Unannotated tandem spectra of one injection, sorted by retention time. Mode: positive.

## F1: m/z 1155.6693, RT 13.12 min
1030.2134	1
1132.6427	1
1151.0266	2
1153.2146	3
1153.8586	2
1155.6685	100

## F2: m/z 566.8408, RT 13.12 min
89.0598	2
124.0802	2
131.0726	2
133.0852	1
166.0883	1
177.1115	1
199.1259	2
221.1405	2
243.1513	3
265.1661	5
279.8431	1
309.1876	1
323.8599	1
331.2025	2
353.2157	2
375.2293	1
397.2438	2
463.2850	2
464.2788	1
485.7987	1
514.6541	1
514.9606	1
547.3284	1
550.9758	1
562.5958	1
564.2432	1
566.8432	100

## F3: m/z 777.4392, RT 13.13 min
262.1550	2
315.1977	1
443.8552	1
598.2938	1
607.5582	1
706.7524	1
722.5672	2
729.0699	1
741.8436	1
755.7712	1
760.5391	2
770.5584	1
775.0740	2
775.4009	2
777.4418	100

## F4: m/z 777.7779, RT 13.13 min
426.7523	1
598.9262	1
702.5614	2
708.6273	1
747.4354	1
762.7462	1
770.4199	1
772.1855	2
772.7404	1
775.2462	2
775.8774	2
777.7768	100

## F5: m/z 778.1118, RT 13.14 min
726.2986	1
759.9738	2
761.4498	2
768.2580	2
778.1095	100

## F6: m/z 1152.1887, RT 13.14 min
245.1551	1
247.1678	1
736.4564	2
1112.0616	2
1112.1650	1
1137.5504	1
1140.6978	2
1148.6704	2
1150.6300	1
1152.1884	100

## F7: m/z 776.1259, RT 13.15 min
133.0865	1
144.0741	1
166.0908	1
265.1626	1
316.2010	1
673.1901	1
700.0863	2
711.7375	1
725.4525	1
745.3976	1
750.8091	2
755.4333	1
760.7415	1
769.8729	1
770.1013	1
770.3995	2
771.0107	2
772.1707	2
772.8134	1
773.7983	4
776.1231	100

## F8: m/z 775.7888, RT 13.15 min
490.2861	1
524.5960	1
564.3041	1
653.7570	1
694.2158	2
714.9064	2
729.7094	1
743.8730	2
744.3702	1
755.7668	1
762.3065	2
763.4830	1
764.5684	2
766.3010	1
770.1052	1
770.4519	1
770.9562	1
771.0055	2
771.1115	1
773.5811	2
773.6652	1
775.7892	100

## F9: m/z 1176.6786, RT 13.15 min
977.5706	2
1138.7292	2
1140.5236	2
1153.4752	1
1171.9984	1
1172.9429	2
1176.6774	100

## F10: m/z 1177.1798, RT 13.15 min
707.4569	1
1018.2897	1
1055.8268	1
1090.4714	1
1090.7263	1
1167.6245	1
1169.4995	2
1170.8173	1
1173.8768	1
1174.2782	1
1177.1798	100

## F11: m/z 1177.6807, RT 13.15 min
937.9127	2
1033.2158	2
1169.7604	2
1174.7023	2
1176.1226	2
1177.6821	100

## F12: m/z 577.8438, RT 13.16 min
71.0515	1
73.0273	1
73.0633	1
89.0574	2
90.0612	1
102.0678	3
133.0880	4
155.1012	2
168.1080	3
177.1116	4
199.1228	2
243.1508	2
249.1721	2
254.1452	1
265.1645	1
265.7068	1
283.1717	1
309.1921	2
332.2078	1
344.2135	2
351.1999	1
375.2280	4
434.2611	1
441.2683	4
441.3142	2
470.9568	2
500.6510	1
514.9702	2
529.6552	2
547.0367	1
555.1663	2
565.5605	3
570.9011	2
572.5654	2
572.8370	1
577.8469	100

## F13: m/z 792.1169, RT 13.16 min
119.0539	2
516.6154	1
706.4092	1
742.2935	1
749.8077	1
765.1810	1
780.0472	2
785.7297	2
787.3777	1
787.9163	2
788.0311	1
788.5949	2
789.1982	2
792.1172	100

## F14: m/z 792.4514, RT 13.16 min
97.0634	1
183.1029	1
474.7069	1
485.2892	1
594.5743	1
617.5360	1
686.2648	2
699.3862	1
711.9153	1
728.5502	2
762.1955	2
762.2450	2
762.9124	1
771.7741	1
777.4253	1
785.8706	2
787.1395	1
787.4073	2
788.5598	2
789.9830	2
790.7853	1
792.4520	100

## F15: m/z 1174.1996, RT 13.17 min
569.3662	1
595.9526	1
660.8600	1
661.2703	1
857.6205	1
992.7199	2
999.7654	1
1049.4736	1
1057.9003	3
1099.6484	1
1107.8004	3
1164.1228	1
1165.1591	1
1168.9681	2
1170.4401	3
1170.5531	1
1171.1428	3
1171.9436	1
1174.1987	100

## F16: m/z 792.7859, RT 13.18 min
117.0936	1
610.0538	2
703.2238	1
752.6156	2
778.0856	1
790.8564	2
792.7855	100

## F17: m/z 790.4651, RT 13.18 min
95.0524	2
117.0698	1
301.1762	1
534.1525	2
640.7665	1
660.4502	3
677.1852	3
681.0975	2
725.0491	3
744.7311	1
748.6570	1
770.0061	1
770.1202	1
770.4612	2
770.9155	3
782.2400	3
782.9291	3
782.9980	4
785.4579	2
785.5752	3
786.1005	3
786.1833	1
786.2159	1
786.4997	3
786.6240	1
787.4634	3
787.5810	3
788.4245	5
788.5346	1
788.6865	5
788.8060	1
790.4642	100

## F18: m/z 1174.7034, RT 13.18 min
897.4453	1
966.2566	1
972.1358	1
1065.9948	1
1102.4457	1
1132.5723	1
1165.6656	2
1171.0365	3
1171.3707	1
1172.4722	1
1172.9114	3
1173.0537	1
1174.7004	100

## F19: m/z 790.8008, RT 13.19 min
87.0417	2
133.0890	1
166.0881	1
221.1429	1
265.1604	1
303.1426	1
627.6782	3
731.4092	2
746.2481	3
748.6379	1
751.8498	3
752.0132	3
758.4500	1
765.7462	3
770.1126	2
770.4459	3
770.5241	2
784.1356	3
784.4199	1
784.7893	1
784.8981	3
785.0362	3
785.1281	2
785.4430	1
785.6047	3
785.8653	3
786.0078	3
787.4376	3
787.6305	3
788.4417	5
788.5462	1
788.8305	1
790.8011	100

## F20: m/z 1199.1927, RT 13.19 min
875.5068	1
1002.8727	1
1041.9154	1
1045.2656	1
1185.3148	1
1188.9204	1
1190.9254	1
1195.4791	1
1195.9390	1
1199.1932	100

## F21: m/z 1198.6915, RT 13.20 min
863.4869	1
904.5551	1
1126.8787	1
1180.2537	1
1189.4202	1
1191.8622	1
1198.6924	100

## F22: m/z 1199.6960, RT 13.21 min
95.0464	1
699.3618	1
1044.7784	2
1059.3721	1
1067.6063	2
1195.5376	2
1195.6547	2
1195.9622	2
1198.0785	1
1199.6952	100

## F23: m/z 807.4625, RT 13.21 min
82.0374	1
133.0680	1
135.0819	1
185.1346	1
523.1931	1
692.0451	3
703.0251	1
776.4249	2
783.4492	1
789.6779	3
793.3822	1
794.3698	1
801.2820	3
802.5298	1
803.7064	3
803.7668	4
805.1095	3
807.4590	100

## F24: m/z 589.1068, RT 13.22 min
73.0631	1
87.0454	1
89.0603	1
107.0447	1
133.0857	1
190.1207	3
199.1222	1
221.1422	1
243.1525	1
265.1591	2
309.1899	5
353.2192	5
411.9244	1
426.9269	3
456.2990	2
485.5452	3
499.9483	1
515.3217	2
529.3235	3
533.5291	2
535.4349	1
546.3174	2
551.5681	2
589.1064	100

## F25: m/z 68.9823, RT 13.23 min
58.1862	7
68.9819	100

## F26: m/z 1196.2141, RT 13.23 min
470.3168	1
622.0833	1
776.3184	4
797.3302	1
1003.1403	1
1029.6368	2
1103.3885	4
1103.4464	3
1164.6300	1
1166.6510	4
1188.1942	1
1188.7341	1
1193.4138	4
1194.3354	4
1196.2129	100

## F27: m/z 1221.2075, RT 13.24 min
1026.5393	2
1130.3373	2
1212.6526	1
1219.0583	2
1219.6174	1
1221.2058	100

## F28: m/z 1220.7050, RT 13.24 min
1183.1812	1
1220.7050	100

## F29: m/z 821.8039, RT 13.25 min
529.2979	1
701.8969	3
713.1020	1
762.1345	1
773.2888	1
796.9473	1
799.3517	2
804.7886	2
804.9510	1
806.7987	1
816.0440	1
816.4301	3
817.4581	2
818.2891	1
818.5593	2
818.6839	3
819.0291	2
819.1398	3
819.1949	2
819.2709	1
820.0396	2
820.1606	1
820.2618	1
821.8035	100

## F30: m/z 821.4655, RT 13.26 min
89.0601	1
178.1158	1
331.8447	2
427.7000	1
485.2884	1
529.2761	2
552.7717	1
681.6763	2
694.9092	2
727.6754	2
740.0760	1
764.8181	2
779.8067	1
795.4830	1
803.3485	1
806.5275	2
809.4691	2
815.8767	2
816.3494	3
816.4309	1
817.2381	2
819.2392	1
819.3743	1
821.4693	100

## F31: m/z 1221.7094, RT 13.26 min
582.7523	3
1185.0334	1
1216.9491	2
1219.4385	1
1221.7098	100

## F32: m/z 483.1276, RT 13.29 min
73.0636	1
479.7428	1
480.0911	2
480.3737	2
483.1284	100

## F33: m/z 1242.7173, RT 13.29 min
151.9174	1
658.8072	3
684.3657	1
826.6316	1
992.8021	1
1002.0859	3
1117.4424	1
1178.4485	1
1208.8961	3
1217.9795	1
1224.9530	2
1237.0480	3
1242.7190	100

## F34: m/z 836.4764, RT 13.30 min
639.9440	1
641.6799	1
647.8647	2
652.3100	1
657.0297	1
706.7430	1
766.2640	2
778.4505	1
811.8235	1
815.7769	1
822.6778	2
830.5108	1
834.1403	2
836.4780	100

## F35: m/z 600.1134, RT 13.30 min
133.0851	4
149.0966	2
177.1098	1
199.1274	6
212.1358	1
243.1528	4
308.1811	2
353.2076	4
375.2240	1
412.2557	2
421.2468	3
430.6957	3
485.3124	5
507.3164	2
514.9747	5
529.6575	1
546.1324	3
547.3413	2
567.3175	1
569.0391	4
573.8621	3
584.3385	2
587.5604	2
588.1807	5
593.2355	5
593.3101	1
593.6013	4
593.7153	5
597.4742	6
597.5554	1
598.5384	5
600.1163	100

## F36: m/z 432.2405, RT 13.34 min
61.0291	2
69.0331	8
73.0620	4
80.0583	9
87.0425	3
93.0710	6
103.0535	4
105.0708	100
119.0483	6
120.0889	7
121.0660	30
129.0535	15
147.0690	5
185.0918	5
264.0622	5
267.1217	2
299.1278	7
386.0833	6

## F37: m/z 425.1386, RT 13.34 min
57.0312	7
59.0483	11
102.0685	11
117.0892	11
117.1512	2
121.1012	11
139.0526	2
197.0520	5
203.1024	11
222.1457	5
305.0737	18
305.1410	1
361.1695	3
364.1826	3
365.1020	14
365.1432	1
365.1661	1
425.1371	100

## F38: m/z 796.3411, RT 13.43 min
131.1765	2
250.1774	2
409.1634	41
410.1680	17
411.2302	1
411.4709	1
550.9984	6
608.3271	2
687.2820	2
757.2996	1
761.6633	1
782.1157	2
790.3033	11
791.9306	2
793.0674	1
793.4753	12
794.1395	12
794.2421	1
794.6183	11
794.7451	3
796.3426	100

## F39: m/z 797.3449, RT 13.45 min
81.0316	18
410.1636	24
680.7289	23
731.4272	23
731.8572	24
748.5701	18
754.3628	12
755.0378	22
766.9824	23
773.5074	23
776.1290	22
782.8362	18
784.6094	23
785.5882	23
792.2641	23
792.7278	23
793.3599	24
793.4983	24
793.7314	17
793.8752	24
794.0012	24
794.1056	21
794.5478	15
794.8011	23
795.0621	14
795.1023	26
795.2294	24
795.4966	23
795.5878	52
795.8375	25
797.3389	100

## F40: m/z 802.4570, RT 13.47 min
133.0903	2
545.3439	2
689.3505	5
718.0240	5
718.1199	2
719.2762	5
736.7420	5
743.9294	3
745.8627	5
750.0054	4
768.2134	4
768.3283	2
793.1000	5
794.4742	5
795.2671	5
796.1970	5
796.3196	5
796.4092	4
796.7156	5
797.9979	5
798.3671	5
798.9219	5
799.1985	8
799.5311	5
799.7637	5
799.9165	5
800.4615	5
802.4558	100

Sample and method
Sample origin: Mus musculus
Mass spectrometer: 6545 Q-TOF LC/MS
Treatment: ARDS, engineered EVs (IL4)
Material: bronchoalveolar lavage fluid
Latitude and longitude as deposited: 40.00 N, 83.02 W
Extract: chloroform-methanol-water (1:3:1)
Health: ARDS
Study: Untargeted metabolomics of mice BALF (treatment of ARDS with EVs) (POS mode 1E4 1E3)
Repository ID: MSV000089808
